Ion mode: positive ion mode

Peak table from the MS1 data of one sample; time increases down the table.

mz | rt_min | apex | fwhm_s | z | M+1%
118.946 | 0.08 | 9.1e0 | 5 | - | -
186.963 | 0.09 | 2.3e1 | 4 | - | -
128.956 | 0.13 | 4.3e1 | 6 | - | -
107.957 | 0.13 | 8.1e0 | 5 | - | -
112.965 | 0.14 | 1.3e1 | 4 | - | -
114.969 | 0.14 | 1.6e1 | 6 | - | -
135.949 | 0.17 | 1.4e1 | 12 | - | -
142.965 | 0.17 | 1.4e1 | 3 | - | -
182.979 | 0.19 | 1.1e1 | 7 | - | -
102.095 | 0.19 | 1.9e1 | 9 | - | -
156.972 | 0.19 | 8.1e0 | 7 | - | -
143.961 | 0.22 | 2.2e1 | 11 | - | -
114.974 | 0.22 | 1.1e1 | 4 | - | -
142.962 | 0.22 | 1.0e1 | 5 | - | -
111.032 | 0.25 | 9.1e0 | 4 | - | -
128.956 | 0.30 | 4.1e1 | 8 | - | -
145.932 | 0.31 | 2.1e1 | 5 | - | -
130.969 | 0.34 | 4.1e1 | 14 | - | -
128.952 | 0.36 | 3.1e1 | 4 | - | -
186.959 | 0.39 | 2.2e1 | 5 | - | -
143.961 | 0.39 | 1.9e1 | 6 | - | -
112.965 | 0.41 | 1.4e1 | 10 | - | -
102.089 | 0.41 | 1.2e1 | 4 | - | -
155.004 | 0.41 | 1.1e1 | 5 | - | -
186.964 | 0.45 | 2.3e1 | 5 | - | -
128.955 | 0.46 | 3.0e1 | 15 | - | -
114.969 | 0.46 | 1.3e1 | 4 | - | -
145.941 | 0.47 | 3.7e1 | 4 | - | -
130.971 | 0.47 | 3.4e1 | 17 | - | -
142.964 | 0.47 | 1.0e1 | 4 | - | -
135.948 | 0.54 | 1.9e1 | 6 | - | -
114.972 | 0.54 | 1.2e1 | 8 | - | -
117.939 | 0.56 | 3.2e1 | 22 | - | -
142.964 | 0.58 | 1.1e1 | 7 | - | -
107.960 | 0.58 | 1.1e1 | 3 | - | -
145.937 | 0.58 | 2.3e1 | 6 | - | -
113.969 | 0.59 | 4.7e1 | 10 | - | -
118.946 | 0.59 | 1.3e1 | 6 | - | -
102.093 | 0.65 | 1.8e1 | 6 | - | -
146.169 | 0.68 | 3.8e1 | 4 | 1 | 16
524.914 | 0.70 | 4.8e1 | 3 | - | -
170.071 | 0.70 | 3.6e1 | 4 | - | -
450.904 | 0.70 | 2.8e1 | 4 | - | -
272.947 | 0.70 | 2.3e1 | 5 | - | -
475.788 | 0.70 | 2.0e1 | 3 | - | -
526.913 | 0.71 | 5.7e1 | 3 | - | -
411.936 | 0.71 | 4.4e1 | 4 | - | -
222.915 | 0.71 | 3.9e1 | 3 | - | -
105.008 | 0.71 | 3.4e1 | 5 | - | -
330.863 | 0.71 | 3.0e1 | 4 | - | -
273.977 | 0.71 | 1.8e1 | 4 | - | -
127.027 | 0.71 | 1.7e1 | 4 | - | -
681.838 | 0.71 | 1.5e1 | 3 | - | -
124.045 | 0.71 | 1.4e1 | 2 | - | -
308.907 | 0.71 | 1.4e1 | 3 | - | -
100.028 | 0.72 | 4.5e1 | 3 | - | -
244.872 | 0.72 | 2.8e1 | 4 | - | -
451.908 | 0.72 | 1.9e1 | 3 | - | -
156.018 | 0.72 | 1.6e1 | 3 | - | -
133.005 | 0.73 | 2.9e1 | 3 | - | -
115.992 | 0.73 | 2.8e1 | 4 | - | -
151.954 | 0.73 | 2.5e1 | 2 | - | -
113.969 | 0.74 | 2.8e1 | 4 | - | -
102.058 | 0.75 | 2.4e1 | 2 | - | -
846.646 | 0.77 | 6.3e1 | 3 | - | -
1284.438 | 0.77 | 5.9e1 | 4 | - | -
1014.568 | 0.77 | 5.6e1 | 4 | - | -
1184.493 | 0.77 | 5.6e1 | 3 | - | -
764.681 | 0.77 | 5.5e1 | 2 | - | -
1016.566 | 0.77 | 5.3e1 | 3 | - | -
1073.523 | 0.77 | 5.1e1 | 3 | - | -
1436.390 | 0.77 | 4.9e1 | 2 | - | -
1249.447 | 0.77 | 3.8e1 | 3 | - | -
1117.508 | 0.78 | 5.1e1 | 3 | - | -
913.593 | 0.78 | 3.2e1 | 3 | - | -
1118.496 | 0.79 | 6.1e1 | 2 | - | -
1047.514 | 0.79 | 4.8e1 | 2 | - | -
1159.475 | 0.79 | 4.5e1 | 3 | - | -
1104.493 | 0.79 | 4.1e1 | 3 | - | -
1452.350 | 0.79 | 4.1e1 | 3 | - | -
1352.395 | 0.79 | 4.1e1 | 3 | - | -
1620.299 | 0.79 | 3.6e1 | 3 | - | -
1176.451 | 0.79 | 4.5e1 | 3 | - | -
1091.500 | 0.79 | 4.4e1 | 2 | - | -
336.953 | 0.83 | 5.3e1 | 4 | - | -
120.070 | 0.84 | 5.1e1 | 4 | - | -
131.054 | 0.85 | 5.7e1 | 4 | - | -
510.799 | 0.85 | 2.4e1 | 3 | - | -
177.070 | 0.86 | 4.8e1 | 3 | - | -
118.089 | 0.86 | 4.1e1 | 3 | - | -
203.057 | 0.88 | 3.4e1 | 4 | - | -
166.922 | 0.90 | 1.5e1 | 3 | - | -
247.047 | 0.91 | 6.3e1 | 4 | - | -
265.020 | 0.92 | 5.0e1 | 2 | - | -
106.054 | 0.93 | 2.1e1 | 7 | - | -
503.219 | 0.94 | 4.8e1 | 6 | - | -
115.039 | 0.94 | 3.7e1 | 3 | - | -
157.014 | 0.94 | 2.5e1 | 3 | - | -
475.190 | 0.94 | 2.3e1 | 3 | - | -
1407.431 | 0.95 | 5.9e1 | 4 | - | -
847.316 | 0.95 | 4.5e1 | 3 | - | -
1054.330 | 0.95 | 4.3e1 | 3 | - | -
869.265 | 0.95 | 3.4e1 | 2 | - | -
189.045 | 0.95 | 2.9e1 | 4 | - | -
1408.459 | 0.96 | 6.0e1 | 4 | 1 | 46
883.777 | 0.96 | 5.8e1 | 4 | 2 | 65
1227.395 | 0.96 | 4.9e1 | 3 | - | -
491.195 | 0.96 | 4.3e1 | 6 | - | -
696.734 | 0.96 | 4.2e1 | 4 | - | -
514.143 | 0.96 | 3.7e1 | 3 | - | -
112.055 | 0.96 | 3.6e1 | 2 | - | -
1751.587 | 0.96 | 3.3e1 | 3 | - | -
152.058 | 0.96 | 2.7e1 | 3 | - | -
1081.292 | 0.96 | 2.3e1 | 3 | - | -
1038.868 | 0.96 | 1.9e1 | 4 | - | -
101.028 | 0.96 | 1.5e1 | 5 | - | -
414.051 | 0.96 | 5.0e1 | 5 | - | -
525.673 | 0.96 | 4.1e1 | 5 | - | -
542.143 | 0.97 | 3.6e1 | 4 | - | -
380.858 | 0.97 | 2.1e1 | 4 | - | -
120.066 | 0.97 | 1.9e1 | 8 | - | -
134.047 | 0.98 | 6.2e1 | 4 | - | -
1543.387 | 0.98 | 3.2e1 | 2 | - | -
838.159 | 0.98 | 2.3e1 | 5 | - | -
799.139 | 0.98 | 2.1e1 | 3 | - | -
784.214 | 0.98 | 2.0e1 | 3 | - | -
102.058 | 0.98 | 1.8e1 | 5 | - | -
559.090 | 0.98 | 1.5e1 | 4 | - | -
276.001 | 0.99 | 6.4e1 | 4 | - | -
805.191 | 0.99 | 3.0e1 | 3 | - | -
462.197 | 0.99 | 2.6e1 | 4 | - | -
839.145 | 0.99 | 2.0e1 | 4 | - | -
113.965 | 0.99 | 1.3e1 | 3 | - | -
859.134 | 1.00 | 5.5e1 | 4 | - | -
777.147 | 1.00 | 2.8e1 | 4 | - | -
861.153 | 1.00 | 1.7e1 | 5 | - | -
120.071 | 1.00 | 1.5e1 | 4 | - | -
210.950 | 1.00 | 1.5e1 | 3 | - | -
495.029 | 1.01 | 3.9e1 | 4 | - | -
219.104 | 1.01 | 2.8e1 | 5 | - | -
577.110 | 1.01 | 2.0e1 | 3 | 1 | 36
517.010 | 1.01 | 5.8e1 | 4 | - | -
463.075 | 1.01 | 2.3e1 | 4 | - | -
531.078 | 1.02 | 3.4e1 | 5 | - | -
324.025 | 1.03 | 1.9e1 | 3 | - | -
305.145 | 1.03 | 1.1e1 | 3 | - | -
105.110 | 1.03 | 1.0e1 | 3 | - | -
145.052 | 1.04 | 2.5e1 | 3 | - | -
441.109 | 1.04 | 9.1e0 | 4 | - | -
306.012 | 1.05 | 2.1e1 | 7 | - | -
101.025 | 1.05 | 1.2e1 | 3 | - | -
247.047 | 1.06 | 3.7e1 | 2 | - | -
189.040 | 1.07 | 2.1e1 | 5 | - | -
113.968 | 1.07 | 2.1e1 | 4 | - | -
265.028 | 1.07 | 1.9e1 | 6 | - | -
231.971 | 1.08 | 1.4e1 | 4 | - | -
143.036 | 1.09 | 1.1e1 | 5 | - | -
277.038 | 1.10 | 4.8e1 | 4 | - | -
116.077 | 1.10 | 9.1e0 | 3 | - | -
277.973 | 1.11 | 6.2e1 | 6 | - | -
321.969 | 1.11 | 2.3e1 | 4 | - | -
393.984 | 1.11 | 1.6e1 | 4 | - | -
490.176 | 1.11 | 1.4e1 | 2 | - | -
146.100 | 1.11 | 1.3e1 | 5 | - | -
738.177 | 1.11 | 1.1e1 | 5 | - | -
177.964 | 1.11 | 9.1e0 | 6 | - | -
116.036 | 1.12 | 9.1e0 | 6 | - | -
531.070 | 1.12 | 2.2e1 | 4 | - | -
129.018 | 1.12 | 1.7e1 | 5 | - | -
159.950 | 1.12 | 1.2e1 | 4 | - | -
363.006 | 1.13 | 3.7e1 | 5 | - | -
334.985 | 1.13 | 1.9e1 | 5 | - | -
128.955 | 1.14 | 1.1e1 | 5 | - | -
348.080 | 1.15 | 2.7e1 | 2 | 1 | 26
143.038 | 1.15 | 1.5e1 | 6 | - | -
101.031 | 1.15 | 1.1e1 | 3 | - | -
276.130 | 1.16 | 4.2e1 | 6 | - | -
139.036 | 1.16 | 2.0e1 | 3 | - | -
189.040 | 1.16 | 1.9e1 | 5 | - | -
102.055 | 1.16 | 9.1e0 | 6 | - | -
325.049 | 1.17 | 4.3e1 | 4 | - | -
133.057 | 1.17 | 1.0e1 | 6 | - | -
739.172 | 1.17 | 8.1e0 | 5 | - | -
275.997 | 1.18 | 4.3e1 | 3 | - | -
157.014 | 1.18 | 2.7e1 | 6 | - | -
141.024 | 1.18 | 9.1e0 | 4 | - | -
147.078 | 1.20 | 2.4e1 | 3 | - | -
113.965 | 1.20 | 2.2e1 | 8 | - | -
247.965 | 1.20 | 9.0e0 | 4 | - | -
739.172 | 1.21 | 8.1e0 | 5 | - | -
265.022 | 1.22 | 1.1e1 | 4 | - | -
259.970 | 1.23 | 1.1e1 | 4 | - | -
261.051 | 1.23 | 1.5e1 | 4 | - | -
155.008 | 1.23 | 1.1e1 | 3 | - | -
114.970 | 1.23 | 9.1e0 | 4 | - | -
383.088 | 1.24 | 4.2e1 | 4 | - | -
497.026 | 1.24 | 8.1e0 | 3 | - | -
174.079 | 1.25 | 1.5e1 | 4 | - | -
148.066 | 1.26 | 3.3e1 | 6 | - | -
128.953 | 1.26 | 1.9e1 | 5 | - | -
